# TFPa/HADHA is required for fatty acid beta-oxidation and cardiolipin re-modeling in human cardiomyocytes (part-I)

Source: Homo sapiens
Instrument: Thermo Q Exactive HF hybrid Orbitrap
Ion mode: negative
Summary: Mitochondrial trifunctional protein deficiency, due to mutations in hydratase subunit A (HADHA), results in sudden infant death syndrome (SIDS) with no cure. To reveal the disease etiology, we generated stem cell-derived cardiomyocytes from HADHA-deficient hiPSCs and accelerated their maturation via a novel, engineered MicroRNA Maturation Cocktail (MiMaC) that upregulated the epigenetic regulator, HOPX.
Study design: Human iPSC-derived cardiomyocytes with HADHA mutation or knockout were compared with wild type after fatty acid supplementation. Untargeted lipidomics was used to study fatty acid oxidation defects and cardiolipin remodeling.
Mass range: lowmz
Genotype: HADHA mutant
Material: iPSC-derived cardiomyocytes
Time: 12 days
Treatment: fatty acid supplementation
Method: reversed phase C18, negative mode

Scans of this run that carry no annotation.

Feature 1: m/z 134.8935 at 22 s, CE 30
99.9247(20) 134.8935(999)

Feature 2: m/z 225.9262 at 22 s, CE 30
84.9825(6) 167.8777(12) 225.9263(999)

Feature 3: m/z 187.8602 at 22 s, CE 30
126.0992(55) 141.8671(999) 159.8778(570) 187.8603(143)

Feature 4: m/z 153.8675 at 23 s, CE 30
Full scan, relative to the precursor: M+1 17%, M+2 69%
153.8306(6) 153.8676(999) 153.8966(8) 154.0138(12) 154.0400(8)

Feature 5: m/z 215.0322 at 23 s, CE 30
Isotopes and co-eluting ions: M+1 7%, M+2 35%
71.0124(120) 73.0121(88) 89.0226(409) 115.0325(98) 122.8931(137) 147.0997(154) 149.1148(605) 168.8858(101) 179.0561(105) 182.8585(202) 186.8956(211) 197.1162(147) 213.2539(98) 215.0318(999)

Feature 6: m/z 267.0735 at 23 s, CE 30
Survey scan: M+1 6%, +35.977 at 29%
135.0301(999) 135.0547(12) 223.1702(42) 267.0736(716)

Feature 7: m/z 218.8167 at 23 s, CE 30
83.0487(13) 88.0395(25) 133.9906(21) 134.0517(11) 139.0222(58) 160.8412(999) 181.0711(81) 192.0563(14) 218.8172(86)

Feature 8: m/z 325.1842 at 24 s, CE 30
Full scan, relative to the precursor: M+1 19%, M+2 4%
135.0300(25) 183.0114(28) 184.0197(5) 267.0737(61) 325.1843(999)

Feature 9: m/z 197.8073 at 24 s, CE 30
89.0777(60) 116.0699(85) 130.0494(81) 130.0864(90) 132.0809(74) 134.0058(353) 134.0965(136) 139.9837(220) 157.0502(181) 160.8411(295) 162.8382(913) 171.0668(95) 197.8079(999)

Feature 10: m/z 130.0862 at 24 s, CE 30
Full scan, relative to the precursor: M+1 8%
73.0279(8) 89.0130(17) 100.0189(7) 128.0338(63) 130.0862(999)

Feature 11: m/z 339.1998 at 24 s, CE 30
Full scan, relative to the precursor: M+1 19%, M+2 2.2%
113.0231(10) 135.0298(8) 159.0465(16) 177.0567(39) 183.0113(20) 215.7626(6) 219.0684(25) 249.0793(21) 279.0895(15) 339.1998(999)

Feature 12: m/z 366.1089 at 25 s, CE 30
148.0430(203) 202.0487(999) 220.7748(266) 280.8606(168) 284.0525(160) 310.9960(154) 330.3946(186) 348.1344(197) 362.7850(165) 366.1071(180)

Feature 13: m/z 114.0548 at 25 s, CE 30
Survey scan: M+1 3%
88.5338(18) 99.5013(17) 114.0548(999)

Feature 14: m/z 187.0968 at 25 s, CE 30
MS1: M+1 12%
89.0231(11) 97.0646(47) 123.0803(11) 125.0960(999) 143.1068(19) 159.0138(31) 187.0968(722)

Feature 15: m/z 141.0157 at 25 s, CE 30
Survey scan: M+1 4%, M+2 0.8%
70.4976(999) 73.6201(788) 97.8075(834)

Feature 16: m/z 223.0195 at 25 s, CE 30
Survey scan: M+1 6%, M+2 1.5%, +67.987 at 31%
141.0158(999) 141.0421(12)

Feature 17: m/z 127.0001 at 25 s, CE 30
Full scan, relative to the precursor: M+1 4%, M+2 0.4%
78.0998(999) 79.0438(896) 81.9883(946) 82.0556(696) 82.0625(821) 82.9624(826) 87.8767(750) 91.8620(820) 100.0622(789) 115.0363(892)

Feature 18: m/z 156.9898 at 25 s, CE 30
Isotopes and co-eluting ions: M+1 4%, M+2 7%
75.0079(204) 89.0234(999) 113.0951(337) 113.9255(221)

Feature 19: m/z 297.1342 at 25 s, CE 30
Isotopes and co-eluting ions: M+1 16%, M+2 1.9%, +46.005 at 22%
71.0125(285) 73.0282(279) 85.0282(233) 89.0232(52) 97.0282(116) 101.0232(657) 103.0387(33) 113.0232(91) 115.0388(68) 127.0391(22) 131.0339(76) 161.0444(50) 163.0603(999) 297.1343(386)

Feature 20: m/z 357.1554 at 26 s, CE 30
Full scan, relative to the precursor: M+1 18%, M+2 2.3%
71.0125(104) 73.0282(142) 85.0282(97) 89.0231(18) 97.0283(52) 101.0232(272) 103.0387(20) 113.0233(48) 115.0386(36) 127.0391(15) 131.0342(34) 161.0447(24) 163.0603(731) 297.1344(999)

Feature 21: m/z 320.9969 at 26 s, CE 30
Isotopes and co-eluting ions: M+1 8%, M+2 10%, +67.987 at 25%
140.9893(11) 141.0158(999) 141.0516(15) 156.9903(11)

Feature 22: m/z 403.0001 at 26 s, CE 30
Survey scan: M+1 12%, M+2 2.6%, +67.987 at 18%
141.0158(999) 141.0422(15) 217.7282(10) 223.0196(48)

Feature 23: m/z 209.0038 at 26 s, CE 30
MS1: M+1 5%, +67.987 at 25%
127.0001(999) 141.0159(211)

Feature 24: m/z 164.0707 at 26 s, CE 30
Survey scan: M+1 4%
72.0077(212) 91.0541(19) 102.0267(19) 122.0348(182) 147.0157(15) 147.0441(999) 164.0710(721)

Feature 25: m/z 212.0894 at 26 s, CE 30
92.0493(289) 130.0863(185) 134.0272(60) 136.0426(220) 141.0003(311) 146.0965(455) 148.1121(999) 156.0115(186)

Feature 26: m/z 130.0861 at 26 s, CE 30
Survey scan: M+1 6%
113.9297(12) 122.1742(10) 126.4699(10) 130.0862(999)

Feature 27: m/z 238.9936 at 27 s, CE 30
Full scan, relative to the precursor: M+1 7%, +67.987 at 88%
83.0126(61) 87.0075(16) 141.0159(999) 149.0004(15) 151.1114(61) 157.0126(18) 161.0447(52) 167.1073(15) 171.1024(20) 179.0553(275)

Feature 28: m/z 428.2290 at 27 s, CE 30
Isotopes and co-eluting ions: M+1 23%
130.0862(999) 163.0600(19) 297.1338(17)

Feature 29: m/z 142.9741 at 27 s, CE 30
83.5512(952) 123.0540(999)

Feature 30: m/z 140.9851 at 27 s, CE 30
82.4555(999) 110.9419(965)

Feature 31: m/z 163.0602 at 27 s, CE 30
71.0125(219) 73.0282(59) 85.0283(271) 89.0232(54) 95.0125(21) 97.0285(42) 101.0232(964) 113.0232(100) 119.0490(29) 131.0341(88) 131.0603(36) 145.0498(13) 161.0449(26) 163.0602(999)

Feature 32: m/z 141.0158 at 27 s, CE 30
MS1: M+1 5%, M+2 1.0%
103.1279(999) 103.6394(931) 120.1239(955) 129.3024(810)

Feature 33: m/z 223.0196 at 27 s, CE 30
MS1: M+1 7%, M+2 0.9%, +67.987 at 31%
141.0158(999)

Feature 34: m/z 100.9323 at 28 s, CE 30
99.9245(793) 100.9323(999)

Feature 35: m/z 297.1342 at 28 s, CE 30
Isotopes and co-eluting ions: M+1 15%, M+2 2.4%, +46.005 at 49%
71.0125(301) 73.0282(171) 85.0281(234) 89.0232(47) 97.0281(95) 101.0232(608) 103.0391(16) 113.0230(103) 115.0387(52) 131.0339(73) 145.0499(15) 161.0452(39) 163.0603(999) 297.1346(362)

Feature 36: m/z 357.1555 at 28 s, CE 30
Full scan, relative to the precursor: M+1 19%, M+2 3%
71.0126(109) 73.0282(162) 79.9652(15) 85.0283(108) 89.0233(25) 97.0285(70) 101.0232(301) 113.0232(34) 115.0391(53) 131.0336(24) 163.0603(813) 218.7735(34) 297.0954(19) 297.1342(999)

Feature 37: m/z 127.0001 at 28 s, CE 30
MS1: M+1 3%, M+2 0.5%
117.6523(999)

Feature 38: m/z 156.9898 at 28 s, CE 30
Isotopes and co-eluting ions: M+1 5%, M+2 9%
79.9661(161) 89.0135(179) 89.0228(228) 98.9379(310) 113.9249(999) 136.8592(205)

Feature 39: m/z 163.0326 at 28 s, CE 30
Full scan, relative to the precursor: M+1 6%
71.0126(24) 85.0282(25) 101.0232(87) 113.0229(12) 119.0490(6) 131.0606(34) 163.0325(999)

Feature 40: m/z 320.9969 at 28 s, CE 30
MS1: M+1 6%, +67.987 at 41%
141.0158(999) 220.7487(35) 238.7652(17) 318.1271(18)

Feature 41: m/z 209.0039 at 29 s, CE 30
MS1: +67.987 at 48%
127.0001(999) 141.0157(226) 179.0277(17)

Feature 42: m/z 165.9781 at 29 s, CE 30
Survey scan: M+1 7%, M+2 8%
102.0334(5) 134.0059(58) 165.9781(999)

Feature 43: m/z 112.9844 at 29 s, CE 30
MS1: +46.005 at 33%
91.1860(933) 106.8111(999) 109.1005(943)

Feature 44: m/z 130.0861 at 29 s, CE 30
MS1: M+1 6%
89.0134(249) 89.8058(65) 115.5108(61) 130.0863(999)

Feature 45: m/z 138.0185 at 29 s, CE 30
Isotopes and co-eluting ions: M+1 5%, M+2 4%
73.7663(12) 76.6467(13) 92.2500(13) 108.0204(324) 132.5171(13) 138.0186(999)

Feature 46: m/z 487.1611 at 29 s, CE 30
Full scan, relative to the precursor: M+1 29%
87.1232(119) 125.0481(134) 141.0161(262) 193.0585(121) 213.1265(999) 213.1521(381) 264.2581(125) 451.7292(121)

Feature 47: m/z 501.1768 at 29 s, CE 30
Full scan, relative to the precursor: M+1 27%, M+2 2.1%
96.0286(531) 112.9837(522) 141.0157(664) 161.0230(999) 220.7681(792) 366.3125(630)

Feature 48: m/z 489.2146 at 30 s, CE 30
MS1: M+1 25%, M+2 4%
135.1270(960) 166.1720(999) 225.7985(962) 368.8201(940)

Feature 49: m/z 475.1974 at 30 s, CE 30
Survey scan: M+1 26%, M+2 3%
73.9425(244) 135.0435(448) 217.9137(999) 338.8136(245) 462.4191(250)

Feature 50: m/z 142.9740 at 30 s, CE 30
79.6045(546) 116.0243(999)

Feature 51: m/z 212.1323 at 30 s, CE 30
92.0493(295) 136.0425(206) 141.0004(307) 146.0964(424) 148.1122(999) 156.0115(188) 212.1362(88)

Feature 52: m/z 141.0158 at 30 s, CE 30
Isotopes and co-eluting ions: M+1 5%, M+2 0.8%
76.7729(889) 121.4424(936) 123.6190(999)

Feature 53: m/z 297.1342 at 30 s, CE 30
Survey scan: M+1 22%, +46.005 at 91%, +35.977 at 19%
71.0125(310) 73.0282(200) 85.0282(252) 89.0229(34) 97.0283(91) 101.0232(721) 113.0231(92) 115.0389(77) 131.0339(100) 161.0455(33) 163.0603(999) 215.1640(44) 217.2131(87) 297.1353(298)

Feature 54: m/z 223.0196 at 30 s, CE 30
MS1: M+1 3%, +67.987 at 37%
141.0158(999) 213.2731(86)

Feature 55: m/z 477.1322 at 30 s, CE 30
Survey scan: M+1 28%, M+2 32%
133.8853(692) 135.0444(823) 220.7517(999) 283.1938(742)

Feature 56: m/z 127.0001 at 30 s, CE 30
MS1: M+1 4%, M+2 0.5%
70.4853(798) 70.7963(999) 116.0409(888)

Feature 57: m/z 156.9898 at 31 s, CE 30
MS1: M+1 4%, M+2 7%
75.0076(41) 89.0132(167) 89.0232(339) 91.0291(69) 93.0525(64) 96.0853(36) 98.9378(345) 113.9250(999) 114.9333(51) 116.0241(173) 130.0400(239)

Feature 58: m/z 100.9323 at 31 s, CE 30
77.1686(23) 83.2927(22) 83.2988(23) 85.1200(25) 100.9323(999)

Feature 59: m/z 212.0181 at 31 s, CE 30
92.0493(302) 136.0426(217) 141.0004(295) 146.0965(446) 148.1121(999) 156.0114(226)

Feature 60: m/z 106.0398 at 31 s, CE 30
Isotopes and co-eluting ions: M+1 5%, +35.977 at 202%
106.0398(999)

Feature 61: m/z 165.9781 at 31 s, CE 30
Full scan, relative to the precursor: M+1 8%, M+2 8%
108.0451(5) 134.0057(53) 138.0548(18) 165.9781(999)

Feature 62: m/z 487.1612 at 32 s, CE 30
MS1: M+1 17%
84.3358(146) 91.4313(127) 214.6834(999) 298.3387(123) 366.8226(139) 441.2508(153)

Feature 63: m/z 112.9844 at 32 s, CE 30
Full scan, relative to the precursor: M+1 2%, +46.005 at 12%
74.8940(906) 76.8835(868) 78.8029(939) 89.3960(999)

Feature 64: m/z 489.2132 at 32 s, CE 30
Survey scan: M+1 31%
127.0007(74) 149.0596(999) 303.0988(73) 304.2458(77) 429.1910(319)

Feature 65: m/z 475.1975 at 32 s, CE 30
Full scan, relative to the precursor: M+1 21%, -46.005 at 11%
135.0439(999) 148.8299(155) 162.5005(152) 219.4216(243) 415.1743(299)

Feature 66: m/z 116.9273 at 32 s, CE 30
70.9968(6) 90.0082(36) 99.9244(234) 116.9269(999)

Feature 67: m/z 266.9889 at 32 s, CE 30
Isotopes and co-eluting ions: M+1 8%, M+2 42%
79.9561(7) 89.9549(6) 102.9550(5) 108.0204(49) 116.9708(8) 123.9724(5) 155.9884(43) 203.0266(7) 251.1726(5) 266.9890(999)

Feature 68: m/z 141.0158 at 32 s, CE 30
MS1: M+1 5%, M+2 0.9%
72.9317(957) 122.3683(999)

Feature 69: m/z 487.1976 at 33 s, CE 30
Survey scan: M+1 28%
103.8609(428) 106.3245(370) 128.2903(379) 149.1372(375) 217.6931(764) 217.7137(999) 462.0797(398)

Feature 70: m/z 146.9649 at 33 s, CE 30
71.1779(985) 98.8426(999)

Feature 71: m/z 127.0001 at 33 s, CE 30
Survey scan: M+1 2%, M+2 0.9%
126.9043(999) 126.9953(138) 127.1171(124)

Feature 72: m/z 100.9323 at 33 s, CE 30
76.0996(28) 100.9323(999)

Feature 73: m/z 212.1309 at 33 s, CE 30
92.0493(255) 136.0426(190) 141.0006(329) 146.0966(462) 148.1121(999) 156.0115(200)

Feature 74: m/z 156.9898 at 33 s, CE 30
75.0074(50) 89.0132(54) 89.0231(56) 91.0288(72) 93.0522(49) 98.9383(292) 113.9251(999) 114.9324(63) 116.0247(66) 130.0401(165)

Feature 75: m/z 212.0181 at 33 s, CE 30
92.0493(249) 134.0271(58) 136.0427(198) 141.0005(270) 146.0964(432) 148.1121(999) 156.0116(178)

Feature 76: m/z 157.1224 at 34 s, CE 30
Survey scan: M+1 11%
89.0131(12) 91.0291(17) 93.0528(6) 98.9379(40) 113.9251(136) 114.9331(21) 116.0243(8) 130.0395(18) 157.1224(999)

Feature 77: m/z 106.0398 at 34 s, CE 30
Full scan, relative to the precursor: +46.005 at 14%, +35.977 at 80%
73.0238(26) 79.0288(28) 88.6494(21) 106.0399(999)

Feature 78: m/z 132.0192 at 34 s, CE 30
77.0131(999) 77.6102(149) 91.0288(730) 100.4951(152) 110.7963(145) 124.6448(187)

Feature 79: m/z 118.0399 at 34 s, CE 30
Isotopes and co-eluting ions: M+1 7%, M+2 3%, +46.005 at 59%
91.0291(548) 100.9250(739) 118.0401(999)

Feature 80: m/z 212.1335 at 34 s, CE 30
92.0493(256) 136.0425(203) 141.0004(301) 146.0965(456) 148.1121(999) 156.0117(212)

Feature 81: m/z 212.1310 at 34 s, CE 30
92.0494(283) 136.0426(201) 141.0004(344) 146.0965(474) 148.1122(999) 156.0115(207)

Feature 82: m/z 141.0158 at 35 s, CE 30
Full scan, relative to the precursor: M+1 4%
76.9667(999) 137.8244(965)

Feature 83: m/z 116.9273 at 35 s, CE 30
90.0085(17) 99.9245(237) 116.9272(999)

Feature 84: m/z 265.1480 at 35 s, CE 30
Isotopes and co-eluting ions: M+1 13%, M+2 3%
96.9588(301) 214.1384(22) 265.1480(999)

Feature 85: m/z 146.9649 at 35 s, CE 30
87.4213(865) 90.8031(866) 105.6530(999) 107.9546(840) 133.1450(830)

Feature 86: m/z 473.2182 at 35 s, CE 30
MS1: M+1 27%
103.8651(799) 134.8999(939) 140.8797(879) 172.1466(999) 200.2500(794) 220.7446(992) 284.1904(849) 326.7461(942)

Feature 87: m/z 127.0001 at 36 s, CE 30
71.8511(752) 99.6560(999)

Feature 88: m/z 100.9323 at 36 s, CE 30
70.5130(13) 83.2648(14) 100.9323(999)

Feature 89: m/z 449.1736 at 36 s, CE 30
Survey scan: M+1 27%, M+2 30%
129.9590(888) 138.8571(845) 217.0029(999) 270.1302(868) 299.1599(880)

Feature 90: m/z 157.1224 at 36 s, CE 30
89.0133(22) 93.0529(15) 98.9380(199) 111.0803(13) 113.9250(577) 114.9330(13) 116.0244(14) 121.8439(12) 130.0401(63) 136.1679(12) 153.1362(13) 157.1225(999)

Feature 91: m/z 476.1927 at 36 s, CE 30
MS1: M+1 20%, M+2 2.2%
217.5946(999) 223.5772(538) 266.5220(553)
